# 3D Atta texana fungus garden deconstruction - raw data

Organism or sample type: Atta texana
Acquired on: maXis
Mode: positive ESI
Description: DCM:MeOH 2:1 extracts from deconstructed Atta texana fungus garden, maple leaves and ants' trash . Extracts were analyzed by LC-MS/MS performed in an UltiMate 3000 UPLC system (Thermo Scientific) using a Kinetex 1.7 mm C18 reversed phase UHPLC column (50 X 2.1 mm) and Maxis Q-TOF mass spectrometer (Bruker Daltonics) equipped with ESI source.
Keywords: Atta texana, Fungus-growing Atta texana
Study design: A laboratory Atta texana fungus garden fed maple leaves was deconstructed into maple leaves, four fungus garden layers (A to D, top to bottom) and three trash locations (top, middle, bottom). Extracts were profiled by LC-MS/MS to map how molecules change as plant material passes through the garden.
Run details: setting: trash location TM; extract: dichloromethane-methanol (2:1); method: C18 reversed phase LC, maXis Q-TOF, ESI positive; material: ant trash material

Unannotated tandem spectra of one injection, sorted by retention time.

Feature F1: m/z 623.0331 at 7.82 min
BEGIN PEAKS
125.9924 = 38
204.9727 = 43
245.9379 = 37
289.9431 = 79
290.9305 = 41
291.9427 = 38
309.9502 = 33
311.9466 = 31
329.9583 = 31
331.9551 = 107
333.9488 = 52
351.9606 = 83
352.9457 = 32
353.9570 = 65
354.9405 = 38
373.9637 = 59
393.9721 = 217
395.9674 = 38
411.9774 = 31
413.9789 = 164
414.9713 = 37
415.9714 = 122
416.9561 = 37
455.9886 = 192
457.9853 = 63
475.9955 = 200
477.9904 = 347
478.9916 = 43
503.2428 = 44
540.0074 = 999
541.0079 = 92
558.0165 = 358
559.0207 = 56
602.0179 = 32
623.0316 = 885
END PEAKS

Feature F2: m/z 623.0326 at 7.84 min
BEGIN PEAKS
204.9741 = 45
269.9385 = 49
287.9497 = 44
289.9432 = 73
290.9307 = 50
311.9481 = 43
329.9614 = 50
331.9548 = 104
351.9598 = 95
353.9571 = 45
373.9656 = 53
393.9703 = 157
413.9789 = 130
415.9716 = 140
455.9875 = 229
457.9832 = 57
475.9950 = 233
477.9900 = 395
478.9896 = 43
540.0060 = 978
541.0100 = 113
558.0165 = 333
559.0202 = 47
623.0320 = 999
END PEAKS

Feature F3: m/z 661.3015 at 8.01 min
BEGIN PEAKS
208.2046 = 60
227.1275 = 32
459.2166 = 512
460.2212 = 166
461.2312 = 82
473.2334 = 567
474.2386 = 204
487.2474 = 354
488.2532 = 123
492.2560 = 45
502.4990 = 40
503.2403 = 86
515.2463 = 553
516.2460 = 224
517.2505 = 58
519.2393 = 49
520.2402 = 107
531.2398 = 38
543.2413 = 55
547.2716 = 210
548.2687 = 77
575.2638 = 999
576.2683 = 442
577.2749 = 121
601.2845 = 258
602.2859 = 94
603.2927 = 33
659.4890 = 61
661.2991 = 509
END PEAKS

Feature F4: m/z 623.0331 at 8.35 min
BEGIN PEAKS
393.9705 = 45
413.9799 = 36
415.9729 = 37
455.9890 = 40
475.9944 = 67
477.9904 = 122
540.0062 = 439
558.0158 = 109
561.2850 = 115
621.3065 = 999
623.0324 = 953
END PEAKS

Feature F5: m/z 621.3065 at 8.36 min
BEGIN PEAKS
247.9323 = 36
269.9387 = 35
287.2371 = 39
287.9488 = 50
289.9466 = 60
290.9280 = 52
291.9388 = 39
292.9243 = 30
311.9511 = 37
331.9531 = 113
351.9585 = 74
353.9574 = 55
373.9626 = 32
393.9706 = 212
394.9735 = 29
395.9674 = 40
413.9765 = 102
415.9720 = 123
416.9717 = 33
455.9875 = 210
457.9825 = 81
461.2308 = 36
475.9947 = 189
477.9905 = 359
478.9840 = 32
533.2520 = 44
540.0064 = 896
541.0107 = 74
558.0168 = 346
559.0174 = 30
561.2874 = 315
562.2858 = 129
563.2910 = 48
593.2770 = 51
602.0244 = 31
621.3074 = 999
END PEAKS

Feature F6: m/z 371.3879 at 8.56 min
BEGIN PEAKS
97.1023 = 999
98.1054 = 80
99.1086 = 67
109.0988 = 101
111.1156 = 535
112.1201 = 113
113.1286 = 48
123.1156 = 135
125.1317 = 103
146.1038 = 48
154.1351 = 61
163.0808 = 61
163.1470 = 110
177.1268 = 62
193.2006 = 57
196.0777 = 71
212.0985 = 53
233.1646 = 58
248.1154 = 47
285.0092 = 65
308.2794 = 65
369.4187 = 92
END PEAKS

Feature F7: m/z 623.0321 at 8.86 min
BEGIN PEAKS
175.1478 = 53
189.1639 = 192
217.1583 = 78
235.1705 = 93
269.9375 = 44
271.2057 = 72
287.9466 = 61
289.9444 = 69
290.9262 = 40
291.9379 = 49
317.2116 = 45
329.9573 = 45
331.9536 = 134
333.9496 = 51
351.9582 = 81
353.9539 = 61
354.9411 = 42
393.9703 = 210
395.9688 = 39
407.3306 = 49
413.9765 = 162
415.9711 = 150
416.9571 = 43
423.3598 = 40
435.3265 = 40
453.3345 = 49
455.9871 = 165
457.9821 = 50
475.9945 = 213
477.9890 = 444
478.9836 = 40
540.0051 = 974
541.0078 = 113
558.0156 = 320
579.4722 = 68
623.0322 = 999
END PEAKS

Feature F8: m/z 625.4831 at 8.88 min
BEGIN PEAKS
175.1484 = 42
189.1636 = 95
217.1587 = 62
235.1683 = 54
271.2052 = 36
393.9715 = 44
455.9881 = 34
475.9954 = 47
477.9898 = 71
540.0079 = 134
541.0109 = 49
558.0162 = 56
622.0292 = 999
623.0321 = 305
625.4839 = 171
END PEAKS

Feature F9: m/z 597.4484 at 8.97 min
BEGIN PEAKS
109.1049 = 5
123.1172 = 6
149.1334 = 7
157.1014 = 10
203.0696 = 12
257.1059 = 6
270.1250 = 9
271.1266 = 9
272.1367 = 11
300.1335 = 5
411.3619 = 149
412.3642 = 48
413.3705 = 5
443.3487 = 36
444.3574 = 11
469.3662 = 16
487.3754 = 84
488.3784 = 23
553.4189 = 6
554.4329 = 14
555.4324 = 5
579.4425 = 7
597.4476 = 999
END PEAKS

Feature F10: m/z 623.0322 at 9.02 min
BEGIN PEAKS
125.9940 = 33
247.9304 = 39
287.9468 = 58
289.9436 = 83
290.9250 = 33
311.9482 = 32
331.9534 = 98
333.9501 = 49
351.9591 = 80
352.9473 = 36
353.9585 = 64
354.9395 = 33
373.9689 = 48
393.9696 = 208
413.9772 = 125
415.9746 = 157
455.9868 = 173
457.9832 = 64
475.9923 = 206
477.9881 = 308
478.9931 = 45
540.0069 = 999
541.0082 = 131
558.0193 = 336
559.0201 = 47
602.0198 = 40
623.0321 = 914
END PEAKS

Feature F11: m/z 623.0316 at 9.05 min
BEGIN PEAKS
269.9367 = 59
289.9441 = 62
291.9403 = 51
311.9475 = 39
329.9540 = 43
331.9527 = 100
333.9507 = 55
351.9615 = 52
352.9465 = 44
353.9589 = 67
373.9647 = 63
391.9764 = 41
393.9708 = 228
395.9644 = 72
411.9854 = 37
413.9765 = 110
415.9742 = 102
455.9885 = 251
457.9836 = 53
475.9940 = 203
477.9876 = 410
478.9941 = 59
540.0065 = 999
541.0084 = 83
558.0167 = 371
559.0211 = 41
623.0315 = 936
END PEAKS

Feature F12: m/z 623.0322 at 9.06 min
BEGIN PEAKS
125.9907 = 31
245.9338 = 32
267.9377 = 37
274.9336 = 30
287.9473 = 50
289.9420 = 67
290.9278 = 37
291.9363 = 33
311.9509 = 33
329.9550 = 32
331.9548 = 90
333.9511 = 42
351.9608 = 68
353.9562 = 53
373.9593 = 34
391.9788 = 47
393.9700 = 181
411.9781 = 32
413.9777 = 114
414.9620 = 33
415.9743 = 125
455.9853 = 192
457.9819 = 83
475.9933 = 209
477.9908 = 341
478.9880 = 44
540.0062 = 999
541.0070 = 127
558.0154 = 313
559.0205 = 43
623.0319 = 915
END PEAKS

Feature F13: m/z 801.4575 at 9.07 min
BEGIN PEAKS
184.0742 = 117
432.1602 = 30
460.1503 = 41
472.1501 = 98
492.1743 = 95
493.1838 = 51
533.2539 = 492
534.2567 = 233
535.2628 = 45
592.2678 = 358
593.2740 = 999
594.2772 = 395
595.2827 = 56
801.4592 = 506
END PEAKS

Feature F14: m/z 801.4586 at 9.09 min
BEGIN PEAKS
127.0741 = 85
149.1005 = 91
159.1165 = 119
177.0972 = 90
181.1216 = 96
184.0725 = 900
189.1286 = 125
205.1932 = 64
247.1659 = 72
257.2135 = 64
267.2054 = 68
273.2103 = 63
280.2633 = 77
313.1349 = 82
419.1501 = 98
423.3572 = 82
432.1488 = 167
433.1699 = 64
442.1419 = 101
461.1626 = 72
472.1466 = 163
474.1647 = 143
492.1768 = 999
493.1796 = 316
494.1978 = 105
518.3077 = 72
522.1898 = 118
524.1980 = 83
533.2477 = 322
534.2554 = 138
592.2701 = 272
593.2763 = 686
594.2788 = 221
798.5952 = 61
799.5690 = 77
801.4614 = 419
END PEAKS

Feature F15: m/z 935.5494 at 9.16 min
BEGIN PEAKS
520.2462 = 210
521.2570 = 250
524.2386 = 222
575.2626 = 182
581.2354 = 207
582.2403 = 168
589.2477 = 328
591.2579 = 228
593.2828 = 257
596.2618 = 192
597.2707 = 189
606.2770 = 236
607.2650 = 343
608.2659 = 241
609.2213 = 202
609.2677 = 234
623.2393 = 169
635.2847 = 178
638.2684 = 192
639.2441 = 417
640.2428 = 400
641.2431 = 208
657.2611 = 263
693.2911 = 367
898.5135 = 197
899.5197 = 236
901.5319 = 164
915.5282 = 266
917.5362 = 262
918.5595 = 259
919.5299 = 224
919.5754 = 176
920.5242 = 217
920.5792 = 165
933.5406 = 394
935.5539 = 999
END PEAKS

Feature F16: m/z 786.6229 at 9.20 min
BEGIN PEAKS
137.0605 = 58
165.0910 = 999
166.0944 = 100
184.0728 = 34
199.1138 = 48
203.1063 = 55
205.1201 = 67
249.1835 = 80
277.1789 = 333
278.1810 = 72
295.1906 = 101
427.3585 = 76
429.3711 = 87
481.2933 = 45
687.5324 = 79
688.5356 = 45
705.5426 = 281
706.5520 = 127
707.5490 = 36
723.5525 = 42
END PEAKS

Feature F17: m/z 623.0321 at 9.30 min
BEGIN PEAKS
125.9922 = 38
204.9739 = 47
248.9770 = 38
269.9346 = 68
287.9430 = 55
289.9414 = 89
290.9250 = 39
291.9361 = 38
301.1797 = 55
331.9532 = 124
333.9524 = 37
351.9613 = 94
353.9575 = 46
373.9683 = 39
393.9707 = 240
395.9645 = 76
411.3672 = 42
411.9862 = 36
413.9778 = 93
415.9717 = 151
437.3420 = 417
455.9884 = 189
457.9814 = 111
471.3404 = 38
475.9930 = 245
477.9880 = 411
478.9890 = 78
540.0063 = 918
541.0085 = 132
558.0163 = 281
623.0305 = 999
END PEAKS

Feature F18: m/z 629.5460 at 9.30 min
BEGIN PEAKS
165.1225 = 34
173.1363 = 37
177.1283 = 51
177.1595 = 42
179.0665 = 31
199.1084 = 39
209.1167 = 94
233.2253 = 35
312.2695 = 49
326.2702 = 111
327.2737 = 53
370.2260 = 34
419.3264 = 31
437.3405 = 999
438.3456 = 604
439.3487 = 178
501.3466 = 37
627.4542 = 48
END PEAKS

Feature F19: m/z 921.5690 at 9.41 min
BEGIN PEAKS
520.2491 = 101
533.2545 = 82
552.2657 = 55
565.2423 = 92
566.2438 = 89
575.2661 = 60
583.2508 = 75
591.2601 = 237
592.2699 = 81
593.2459 = 246
594.2540 = 90
606.2919 = 93
607.2562 = 56
609.2590 = 92
610.2715 = 55
625.2644 = 999
626.2645 = 339
627.2717 = 101
642.2709 = 157
643.2770 = 643
644.2783 = 154
659.2870 = 138
660.2844 = 89
677.2978 = 201
679.2767 = 63
883.5325 = 95
884.5308 = 70
900.5369 = 60
901.5426 = 256
902.5485 = 105
903.5557 = 128
904.5614 = 72
917.5393 = 72
918.5396 = 108
919.5523 = 404
921.5686 = 321
END PEAKS

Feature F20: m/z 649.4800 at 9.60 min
BEGIN PEAKS
97.0810 = 14
147.0416 = 39
149.0977 = 17
177.1063 = 15
185.0603 = 12
189.0836 = 15
204.1126 = 174
205.1199 = 18
209.1181 = 27
211.0897 = 20
220.0983 = 13
222.1252 = 14
235.2037 = 16
236.1548 = 13
243.0978 = 22
256.2375 = 13
310.3086 = 16
341.3155 = 14
347.2864 = 13
377.2577 = 13
377.3150 = 17
405.3620 = 26
425.3044 = 25
439.1976 = 16
450.3693 = 14
468.3595 = 263
469.3625 = 91
470.3875 = 15
495.2642 = 29
551.3215 = 14
631.4722 = 13
646.5059 = 39
647.3555 = 25
647.4636 = 45
647.5650 = 13
649.4806 = 999
END PEAKS

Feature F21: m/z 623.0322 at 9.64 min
BEGIN PEAKS
109.1028 = 38
115.0852 = 47
147.1203 = 39
168.0020 = 36
189.1630 = 50
217.1609 = 42
221.0814 = 36
245.9440 = 50
264.2713 = 75
265.2731 = 37
266.9197 = 38
269.9350 = 51
282.2814 = 37
289.9435 = 73
291.9400 = 72
331.9538 = 128
333.9455 = 36
351.9587 = 94
352.9451 = 37
353.9572 = 82
354.9478 = 40
393.9712 = 236
395.9630 = 43
413.9741 = 147
415.9703 = 60
455.9889 = 125
457.9810 = 145
476.0012 = 203
477.9880 = 314
478.9861 = 72
519.9994 = 41
540.0057 = 960
541.0054 = 120
558.0148 = 266
621.4602 = 37
623.0324 = 999
END PEAKS

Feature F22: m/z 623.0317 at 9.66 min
BEGIN PEAKS
115.0863 = 76
116.0906 = 47
125.9942 = 54
167.9383 = 46
211.0947 = 84
244.9252 = 52
245.9354 = 46
264.2645 = 61
269.9353 = 45
287.9460 = 54
289.9446 = 85
291.9328 = 83
311.9474 = 60
329.9580 = 44
331.9517 = 178
349.9615 = 77
351.9558 = 100
352.9445 = 101
353.9586 = 49
371.9702 = 53
391.9741 = 88
393.9724 = 309
395.9669 = 94
413.9756 = 223
415.9769 = 230
455.9868 = 135
457.9839 = 58
475.9909 = 201
477.9891 = 403
478.9965 = 55
540.0065 = 999
541.0099 = 133
558.0209 = 380
602.0214 = 63
621.4993 = 51
623.0361 = 938
END PEAKS

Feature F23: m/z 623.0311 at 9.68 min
BEGIN PEAKS
115.0879 = 72
168.0021 = 39
204.9727 = 51
244.9238 = 42
245.9345 = 70
264.2716 = 113
267.9387 = 46
269.9441 = 48
287.9518 = 78
289.9421 = 108
290.9238 = 46
291.9391 = 43
309.9536 = 67
311.9441 = 61
331.9527 = 160
333.9499 = 90
351.9577 = 96
352.9438 = 73
353.9604 = 40
371.9802 = 53
393.9687 = 273
395.9670 = 110
411.9842 = 45
413.9766 = 178
415.9724 = 205
455.9864 = 218
457.9858 = 70
475.9960 = 230
477.9884 = 254
478.9992 = 54
494.0069 = 43
496.0015 = 62
540.0061 = 752
541.0075 = 78
558.0154 = 374
623.0323 = 999
END PEAKS

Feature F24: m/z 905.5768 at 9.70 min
BEGIN PEAKS
533.2619 = 40
534.2506 = 32
537.2462 = 33
567.2604 = 442
568.2596 = 172
569.2652 = 73
579.2258 = 52
593.2710 = 116
594.2751 = 81
595.2541 = 57
607.2404 = 31
609.2609 = 33
626.2711 = 439
627.2799 = 999
628.2824 = 465
629.2742 = 147
631.2452 = 84
883.5272 = 40
884.5460 = 37
885.5609 = 121
886.5507 = 50
902.5554 = 53
903.5591 = 159
903.6517 = 33
905.5757 = 834
END PEAKS

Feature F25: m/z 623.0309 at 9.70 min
BEGIN PEAKS
115.0811 = 40
189.1678 = 53
245.9410 = 49
248.9808 = 69
264.2678 = 174
285.9491 = 46
287.9455 = 49
289.9435 = 113
291.9381 = 46
292.9272 = 55
309.9532 = 54
311.9443 = 41
329.9614 = 68
331.9495 = 106
349.9666 = 55
351.9584 = 86
352.9480 = 70
373.9655 = 67
391.9745 = 42
393.9701 = 237
395.9691 = 59
413.9791 = 154
414.9627 = 48
415.9773 = 159
436.9869 = 43
455.9890 = 244
457.9793 = 89
475.9943 = 232
477.9898 = 537
478.9818 = 98
540.0039 = 999
541.0096 = 155
558.0154 = 293
602.0350 = 42
621.4201 = 41
623.0274 = 980
END PEAKS

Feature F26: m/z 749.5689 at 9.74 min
BEGIN PEAKS
111.0802 = 81
121.0980 = 70
122.1068 = 88
131.0818 = 66
137.0971 = 88
147.1177 = 124
150.1327 = 75
184.0768 = 91
217.0904 = 65
219.1695 = 90
227.1167 = 77
245.1827 = 67
261.1834 = 65
264.1978 = 67
265.1084 = 98
291.2049 = 69
301.1803 = 65
309.1990 = 81
345.2471 = 65
377.2492 = 111
395.3610 = 96
423.3611 = 304
437.3347 = 418
438.3408 = 90
477.2080 = 69
493.3342 = 85
495.3631 = 68
563.5153 = 79
589.5262 = 82
731.5540 = 999
732.5683 = 425
733.5773 = 161
745.5563 = 68
746.5502 = 142
747.6070 = 69
749.5712 = 585
END PEAKS

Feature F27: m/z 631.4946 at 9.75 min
BEGIN PEAKS
109.0979 = 68
121.1018 = 43
139.1041 = 56
157.1089 = 55
171.1225 = 83
188.1097 = 54
192.1863 = 58
197.1306 = 84
199.1413 = 43
201.1612 = 45
203.1694 = 57
205.1247 = 87
221.2160 = 43
249.1564 = 58
249.2615 = 57
255.1415 = 46
282.1609 = 80
306.1928 = 56
308.2236 = 51
343.1995 = 52
405.3420 = 84
406.3546 = 131
418.2500 = 270
419.2517 = 58
459.3252 = 400
460.3182 = 122
461.3232 = 84
474.3143 = 999
475.3164 = 284
530.3750 = 547
531.3732 = 248
532.3828 = 50
569.4385 = 48
586.4385 = 189
587.4462 = 138
628.4282 = 46
END PEAKS

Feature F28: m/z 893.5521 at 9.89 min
BEGIN PEAKS
539.2409 = 999
540.2435 = 357
541.2488 = 94
583.2316 = 37
614.2631 = 32
615.2603 = 214
616.2578 = 126
893.5574 = 168
END PEAKS

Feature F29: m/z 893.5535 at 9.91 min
BEGIN PEAKS
539.2416 = 999
540.2469 = 299
541.2492 = 56
615.2590 = 158
616.2587 = 71
893.5536 = 79
END PEAKS

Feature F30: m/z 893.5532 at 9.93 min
BEGIN PEAKS
539.2411 = 999
540.2455 = 403
541.2509 = 102
615.2551 = 189
616.2647 = 72
893.5494 = 139
END PEAKS

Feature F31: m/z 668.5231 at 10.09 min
BEGIN PEAKS
163.1115 = 482
313.1807 = 181
314.1799 = 53
339.1585 = 120
340.1646 = 56
357.1700 = 77
358.1824 = 40
375.1756 = 34
521.3661 = 35
525.4322 = 55
539.3655 = 130
540.3804 = 38
549.4303 = 39
577.4626 = 88
579.4764 = 116
580.4927 = 37
587.4365 = 49
605.4578 = 999
606.4584 = 429
607.4636 = 75
623.4662 = 337
624.4703 = 203
625.4828 = 64
END PEAKS

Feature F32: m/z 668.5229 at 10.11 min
BEGIN PEAKS
95.0851 = 33
145.1004 = 41
147.1168 = 33
149.1324 = 45
163.1124 = 355
163.1500 = 42
164.1126 = 75
283.1729 = 30
311.1664 = 58
313.1793 = 230
339.1589 = 235
341.1666 = 35
357.1704 = 54
375.1762 = 35
443.3495 = 36
469.3699 = 45
522.3685 = 35
525.4257 = 55
539.3734 = 217
540.3801 = 71
561.4635 = 31
577.4510 = 62
578.4675 = 57
579.4736 = 136
580.4751 = 55
587.4493 = 50
605.4547 = 999
606.4604 = 387
607.4641 = 90
623.4692 = 284
624.4689 = 181
625.4686 = 36
END PEAKS

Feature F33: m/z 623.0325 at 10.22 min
BEGIN PEAKS
95.0846 = 87
110.0759 = 73
122.1019 = 66
125.9932 = 95
143.1093 = 69
159.1213 = 64
245.9387 = 67
247.9920 = 87
289.9363 = 158
290.0066 = 95
290.9269 = 71
309.9535 = 68
331.9514 = 102
332.9326 = 82
333.9690 = 128
351.3078 = 97
351.9582 = 96
354.9471 = 75
373.9734 = 76
393.9662 = 282
395.9659 = 131
411.9845 = 97
413.9821 = 84
415.9709 = 165
455.9818 = 126
475.9922 = 219
477.9885 = 216
478.9737 = 118
540.0059 = 816
541.0342 = 79
558.0143 = 159
559.0230 = 105
620.3705 = 93
621.4360 = 85
621.4912 = 139
623.0319 = 999
END PEAKS

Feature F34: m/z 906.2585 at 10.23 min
BEGIN PEAKS
167.0558 = 395
221.0848 = 135
225.0431 = 422
226.0449 = 62
239.0962 = 901
240.0947 = 178
241.0899 = 79
281.0489 = 112
282.0559 = 46
285.0086 = 167
295.1007 = 103
299.0633 = 692
300.0615 = 175
301.0608 = 89
303.0209 = 53
341.0168 = 76
355.0693 = 999
356.0712 = 280
357.0675 = 202
359.0280 = 692
360.0266 = 196
361.0276 = 137
373.0768 = 98
374.0816 = 51
415.0341 = 169
416.0370 = 48
418.9983 = 80
419.9958 = 56
429.0889 = 730
430.0913 = 269
431.0879 = 207
593.2784 = 50
607.2555 = 48
625.2650 = 52
903.5584 = 143
904.5621 = 107
END PEAKS

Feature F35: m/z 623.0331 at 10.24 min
BEGIN PEAKS
125.0628 = 57
125.9916 = 85
168.0010 = 88
226.9339 = 71
227.9573 = 65
227.9872 = 76
251.1434 = 55
267.9382 = 60
269.9333 = 57
273.2137 = 64
290.0047 = 96
290.9255 = 107
331.9510 = 202
333.0020 = 70
333.9517 = 126
349.9702 = 58
351.9640 = 166
353.9564 = 161
373.9650 = 68
391.9797 = 61
393.9711 = 181
395.9634 = 56
411.9872 = 71
413.9830 = 189
414.9656 = 59
415.9710 = 146
455.9851 = 303
457.9792 = 113
475.9933 = 194
477.9891 = 314
494.0117 = 61
540.0046 = 741
541.0115 = 179
558.0071 = 286
621.4971 = 55
623.0391 = 999
END PEAKS

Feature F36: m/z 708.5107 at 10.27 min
BEGIN PEAKS
423.3596 = 58
439.2020 = 178
440.2052 = 43
495.2646 = 856
496.2694 = 233
497.2686 = 56
551.3278 = 999
552.3298 = 339
553.3328 = 58
607.3901 = 857
608.3942 = 355
609.3940 = 80
663.4526 = 522
664.4568 = 237
665.4666 = 58
END PEAKS

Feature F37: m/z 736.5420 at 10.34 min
BEGIN PEAKS
111.0670 = 59
111.1197 = 62
132.1086 = 60
172.0752 = 70
173.1359 = 59
185.0796 = 69
198.9746 = 65
205.1231 = 82
219.1748 = 95
231.0245 = 67
236.1446 = 84
263.2307 = 60
283.2460 = 62
299.2696 = 70
368.1810 = 55
377.3179 = 65
403.3394 = 72
421.3513 = 155
437.3365 = 80
439.3529 = 100
495.2675 = 139
496.2670 = 71
523.4705 = 67
551.3269 = 113
599.4971 = 82
607.3898 = 59
612.5145 = 58
630.3018 = 70
717.5222 = 91
717.5782 = 999
718.5859 = 541
719.5912 = 133
720.5866 = 89
733.5803 = 85
734.5475 = 95
734.5897 = 72
END PEAKS

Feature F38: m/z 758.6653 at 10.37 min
BEGIN PEAKS
149.1338 = 130
151.1496 = 90
163.1496 = 105
175.1439 = 134
177.1655 = 346
178.1693 = 83
187.1470 = 187
189.1621 = 315
190.1658 = 102
191.1416 = 139
191.1810 = 237
199.1512 = 121
201.1637 = 123
203.1779 = 129
213.1663 = 126
215.1843 = 92
217.1549 = 131
218.1651 = 83
219.1753 = 177
233.1925 = 120
237.0107 = 90
241.2082 = 85
245.1916 = 131
263.2039 = 78
311.2378 = 77
325.2511 = 82
391.3391 = 162
393.3403 = 124
403.3321 = 169
409.3537 = 145
410.3504 = 162
421.3482 = 999
422.3441 = 254
439.3645 = 185
473.3934 = 110
689.5473 = 85
END PEAKS

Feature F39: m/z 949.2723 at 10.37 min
BEGIN PEAKS
147.0667 = 73
149.0421 = 65
167.0529 = 236
169.0587 = 83
221.0844 = 150
225.0411 = 177
226.0435 = 60
239.0939 = 999
240.0999 = 153
281.0524 = 130
285.0121 = 60
286.0092 = 80
295.0979 = 119
299.0613 = 468
300.0586 = 187
301.0527 = 111
303.0241 = 78
313.1138 = 98
341.0170 = 70
344.9747 = 75
355.0707 = 991
356.0695 = 284
357.0697 = 158
359.0265 = 478
360.0267 = 304
361.0263 = 159
373.0808 = 212
415.0446 = 126
416.0472 = 57
418.9952 = 57
429.0881 = 564
430.0879 = 292
431.0962 = 134
489.0630 = 64
505.1070 = 72
506.1094 = 55
END PEAKS

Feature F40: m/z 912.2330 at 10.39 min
BEGIN PEAKS
167.0547 = 363
168.0576 = 111
221.0844 = 253
225.0417 = 630
226.0423 = 268
227.0409 = 214
239.0953 = 999
240.0959 = 566
241.0918 = 450
283.0465 = 133
286.0131 = 176
299.0619 = 820
300.0621 = 402
301.0608 = 559
302.0598 = 125
355.0702 = 858
356.0706 = 702
357.0690 = 878
358.0704 = 223
359.0276 = 735
359.0650 = 163
360.0264 = 505
361.0257 = 713
362.0245 = 232
363.0190 = 114
373.0765 = 151
375.0782 = 128
415.0345 = 141
416.0367 = 121
417.0399 = 225
419.9942 = 114
429.0872 = 450
430.0886 = 313
431.0873 = 654
432.0874 = 282
555.2344 = 121
END PEAKS
